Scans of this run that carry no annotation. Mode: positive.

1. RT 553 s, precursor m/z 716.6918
peak	ProductMz	Abund
1	716.6905	100
2	59.0630	13

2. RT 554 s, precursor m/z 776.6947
peak	ProductMz	Abund
1	759.7392	27
2	759.6257	43
3	758.6295	17
4	758.4714	16
5	741.6875	15
6	716.5992	34
7	675.6681	22
8	640.6288	100
9	640.6102	66
10	577.5244	90
11	575.4927	54
12	574.5079	34
13	503.3857	38
14	478.3918	18
15	360.3544	28
16	184.0772	17
17	119.0265	21
18	88.1133	45

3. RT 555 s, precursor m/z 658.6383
peak	ProductMz	Abund
1	658.6437	18
2	640.6297	100
3	360.3506	15

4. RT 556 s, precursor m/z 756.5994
peak	ProductMz	Abund
1	756.6058	100
2	696.5878	21
3	416.2995	2
4	397.2920	1
5	337.2403	11
6	184.0708	2

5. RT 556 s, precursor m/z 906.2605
peak	ProductMz	Abund
1	906.2600	100
2	889.2264	3
3	651.1424	1
4	503.1070	3
5	429.0887	27
6	415.0358	2
7	400.9847	1
8	355.0699	19
9	341.0184	8
10	295.1024	2
11	281.0511	6
12	266.9980	1
13	221.0837	5
14	207.0318	2

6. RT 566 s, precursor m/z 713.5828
peak	ProductMz	Abund
1	552.5054	15
2	524.4757	36
3	523.4731	12
4	496.4451	100
5	495.4420	35
6	468.4135	53
7	467.4102	21
8	440.3827	74
9	439.3786	43
10	412.3512	5

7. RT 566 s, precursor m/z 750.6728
peak	ProductMz	Abund
1	750.6674	100
2	743.6228	1
3	589.5211	2
4	577.5245	3
5	563.5007	3
6	561.4957	3
7	549.4927	21
8	521.4492	2
9	509.4738	2
10	505.4238	3
11	493.4349	3
12	491.4068	4
13	479.4157	3
14	477.3959	8
15	465.3981	2
16	453.3982	6
17	451.3813	5
18	88.1120	14

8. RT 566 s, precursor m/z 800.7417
peak	ProductMz	Abund
1	783.6790	9
2	782.7424	100
3	782.7010	6
4	718.5962	35
5	608.8533	8
6	599.5104	14
7	561.4927	5
8	546.5258	5
9	533.4673	5
10	522.5201	8
11	520.4977	10
12	502.5048	12
13	502.4875	10
14	481.4349	6
15	479.4135	14
16	264.2682	23
17	236.2297	8
18	184.0716	10

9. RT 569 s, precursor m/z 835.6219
peak	ProductMz	Abund
1	835.6255	100
2	819.6497	2
3	818.6793	1
4	776.6004	3
5	776.5300	1
6	769.6375	1
7	652.5997	1
8	604.5273	9
9	603.5386	3
10	576.5123	22
11	575.4969	9
12	550.5087	1
13	548.4728	4
14	547.4911	1
15	535.4266	2
16	184.0708	1
17	88.1131	3

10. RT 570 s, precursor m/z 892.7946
peak	ProductMz	Abund
1	892.7858	100
2	875.7624	11
3	857.7593	25
4	619.5170	13
5	618.5167	7
6	617.5148	2
7	605.5462	3
8	603.5325	15
9	601.5219	8
10	594.5111	2
11	593.5048	10
12	592.5020	8
13	591.4988	4
14	579.5298	11
15	578.5221	6
16	577.5156	9
17	575.4999	12
18	573.4885	6

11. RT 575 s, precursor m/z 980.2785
peak	ProductMz	Abund
1	980.2781	100
2	977.1522	1
3	963.2479	3
4	503.1078	13
5	429.0892	15
6	415.0372	3
7	369.1213	1
8	355.0705	10
9	341.0187	5
10	295.1031	2
11	281.0511	9
12	266.9995	1
13	221.0842	4
14	207.0314	1
15	147.0646	1

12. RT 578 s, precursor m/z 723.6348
peak	ProductMz	Abund
1	723.6308	100
2	721.3576	1
3	721.3256	1
4	706.5200	1
5	706.4639	2
6	688.6983	1
7	663.4629	10
8	661.3499	1
9	608.5555	1
10	607.3927	3
11	551.3635	1
12	551.3219	1
13	495.2701	1
14	439.2159	1
15	59.0616	1

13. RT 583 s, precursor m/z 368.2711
peak	ProductMz	Abund
1	368.2753	26
2	323.3210	5
3	172.1247	4
4	160.1197	6
5	90.1203	8
6	89.1155	49
7	88.1129	100

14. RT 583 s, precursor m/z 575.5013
peak	ProductMz	Abund
1	575.5021	100
2	573.6833	2
3	355.8921	1
4	297.1799	2
5	296.1841	1
6	280.1611	17
7	279.1615	17
8	263.2377	1
9	206.0880	6
10	205.0830	8
11	150.0254	8
12	149.0227	19

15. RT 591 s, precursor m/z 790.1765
peak	ProductMz	Abund
1	788.1393	4
2	772.7794	8
3	772.7470	25
4	605.5417	15
5	573.4781	9
6	551.5062	100
7	523.4961	14
8	517.4418	24
9	493.4205	23
10	491.4004	37
11	184.0732	36

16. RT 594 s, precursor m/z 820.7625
peak	ProductMz	Abund
1	803.7036	48
2	603.5259	67
3	602.5229	44
4	577.5096	35
5	576.5072	28
6	575.4974	61
7	574.4904	44
8	549.4789	41
9	548.4757	33
10	547.4655	68
11	546.4595	52
12	525.4773	24
13	524.4752	25
14	523.4641	100
15	522.4603	96
16	521.4504	81
17	520.4438	53
18	519.4376	18

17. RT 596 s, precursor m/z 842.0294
peak	ProductMz	Abund
1	825.6772	46
2	824.6852	20
3	823.7877	31
4	806.7390	51
5	603.5551	57
6	603.5121	35
7	599.4984	26
8	597.4888	26
9	577.5308	26
10	577.5054	17
11	575.5126	60
12	575.4907	26
13	568.4881	34
14	545.4600	100
15	543.4545	50
16	523.4836	73
17	521.4525	24
18	495.4451	32

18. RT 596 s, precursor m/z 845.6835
peak	ProductMz	Abund
1	828.7150	85
2	810.7064	15
3	602.5212	16
4	601.5187	7
5	600.5060	91
6	599.5029	50
7	576.5062	14
8	575.5016	7
9	574.4901	55
10	573.4876	28
11	572.4756	34
12	571.4717	17
13	550.4908	49
14	549.4864	30
15	548.4738	100
16	547.4709	75
17	546.4596	36
18	545.4560	21

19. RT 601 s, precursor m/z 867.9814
peak	ProductMz	Abund
1	851.7260	30
2	612.8943	20
3	611.8757	56
4	606.5364	33
5	594.5288	45
6	580.5354	77
7	579.5251	77
8	578.5312	19
9	578.4966	28
10	577.5092	35
11	573.5020	49
12	565.8049	45
13	564.7993	100
14	563.8054	64
15	563.7852	42
16	551.4838	76
17	89.1177	27
18	88.1129	60

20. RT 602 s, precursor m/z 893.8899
peak	ProductMz	Abund
1	893.8882	8
2	877.7238	35
3	876.7429	20
4	858.7103	10
5	649.5189	16
6	623.5070	16
7	621.4797	26
8	605.5364	9
9	595.4767	16
10	593.5211	9
11	579.5305	9
12	578.5226	15
13	577.5262	15
14	576.5104	9
15	575.5051	17
16	573.5050	8
17	573.4814	14
18	549.4868	100

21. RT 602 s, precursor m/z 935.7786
peak	ProductMz	Abund
1	935.7883	100
2	920.7628	2
3	918.7935	3
4	918.7499	5
5	917.8553	2
6	877.7276	2
7	877.6959	1
8	875.6823	12
9	850.6841	2
10	650.5215	2
11	640.5419	1
12	638.5195	2
13	637.5251	1
14	602.5236	2
15	601.5173	2
16	599.4969	1
17	587.5046	2
18	575.5014	3

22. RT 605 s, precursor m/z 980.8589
peak	ProductMz	Abund
1	980.8543	100
2	962.8356	1
3	880.6715	1
4	674.5032	1
5	602.5276	1
6	577.5143	2
7	504.1051	2
8	430.0788	1
9	429.0700	1
10	355.0758	1
11	341.0150	1
12	281.0538	1
13	221.0848	1
14	102.1283	9

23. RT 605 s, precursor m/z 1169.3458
peak	ProductMz	Abund
1	1169.3442	100
2	340.8837	1
3	59.0604	6

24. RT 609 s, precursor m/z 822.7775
peak	ProductMz	Abund
1	605.5394	15
2	604.5377	8
3	579.5273	18
4	578.5214	13
5	577.5097	72
6	576.5066	54
7	575.5040	11
8	553.5103	9
9	551.4960	33
10	550.4935	21
11	549.4783	100
12	548.4769	73
13	547.4744	20
14	525.4789	69
15	524.4778	70
16	523.4661	58
17	522.4620	27
18	521.4554	16

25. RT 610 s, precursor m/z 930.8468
peak	ProductMz	Abund
1	930.8373	100
2	927.7499	4
3	913.9018	1
4	913.7781	1
5	912.8846	1
6	648.6294	2
7	630.6232	1
8	626.5255	1
9	102.1282	15
10	88.1129	1
11	74.0981	2

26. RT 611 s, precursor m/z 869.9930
peak	ProductMz	Abund
1	853.7274	57
2	782.5707	18
3	599.5026	51
4	599.4841	12
5	597.5076	19
6	597.4789	16
7	589.5961	20
8	580.5402	15
9	575.5054	100
10	573.4980	43
11	571.4661	14
12	551.5199	14
13	551.4963	23
14	549.4801	37
15	523.4932	14
16	523.4709	32
17	265.2763	13
18	261.2236	19

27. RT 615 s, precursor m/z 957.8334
peak	ProductMz	Abund
1	799.6430	6
2	652.6491	6
3	103.1311	7
4	103.0885	5
5	102.1282	100
6	88.1133	25

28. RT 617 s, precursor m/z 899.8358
peak	ProductMz	Abund
1	882.7640	100
2	864.7545	15
3	626.5237	61
4	625.5195	28
5	604.5381	52
6	603.5353	27
7	602.5223	76
8	601.5192	44
9	600.5068	85
10	599.5038	48
11	598.4923	19
12	597.4883	9
13	578.5222	92
14	577.5193	59
15	576.5076	34
16	575.5034	19
17	339.2900	10
18	287.2368	9

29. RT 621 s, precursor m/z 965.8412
peak	ProductMz	Abund
1	965.8289	100
2	953.7605	1
3	948.8643	1
4	905.7430	1
5	880.7466	13
6	59.0627	4

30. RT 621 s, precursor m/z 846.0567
peak	ProductMz	Abund
1	828.8173	46
2	758.6172	33
3	758.5453	100
4	601.5136	69
5	600.5188	30
6	575.5166	19
7	575.4847	58
8	573.5054	10
9	573.4778	53
10	563.5105	29
11	549.4916	52
12	547.4717	94
13	184.0653	11

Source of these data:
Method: reversed-phase LC-MS QTOF positive mode
Run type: pooled QC
Title: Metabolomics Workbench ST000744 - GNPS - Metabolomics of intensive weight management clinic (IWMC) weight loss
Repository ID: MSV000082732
